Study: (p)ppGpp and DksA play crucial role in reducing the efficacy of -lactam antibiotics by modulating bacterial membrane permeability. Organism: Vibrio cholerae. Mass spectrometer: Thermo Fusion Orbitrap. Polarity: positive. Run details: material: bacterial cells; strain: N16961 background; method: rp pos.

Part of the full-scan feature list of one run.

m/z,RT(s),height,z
173.9848,543,1.2e4,-
235.1303,543,1.2e4,-
302.1599,543,1.1e4,-
225.0887,543,1.1e4,-
100.1122,543,9.4e3,-
253.1800,543,7.6e3,-
142.0350,543,7.4e3,-
341.2664,543,7.2e3,-
203.0856,543,7.0e3,-
127.9794,543,6.8e3,-
191.1431,543,6.2e3,-
193.1224,545,3.8e4,-
288.2533,545,3.7e4,-
179.1043,545,2.6e4,-
239.1250,545,2.3e4,-
94.0653,545,1.6e4,-
186.2216,545,1.5e4,-
243.0991,545,1.2e4,-
217.1435,545,8.5e3,-
169.1223,547,3.3e4,-
136.9896,547,2.9e4,-
191.1043,547,1.8e4,-
163.1118,547,1.8e4,-
223.1303,547,1.8e4,-
303.1204,547,1.6e4,-
205.1220,547,1.3e4,-
175.9852,547,9.9e3,-
247.2268,547,9.1e3,-
173.0946,547,7.7e3,-
163.9876,547,7.3e3,-
143.9591,547,7.3e3,-
134.0812,549,4.6e4,-
163.0390,549,4.4e4,-
441.2976,549,4.1e4,-
181.0495,549,3.3e4,-
251.1282,549,3.1e4,-
342.0657,549,9.0e3,-
256.0792,549,8.5e3,-
219.1017,549,8.5e3,-
82.0734,549,8.4e3,-
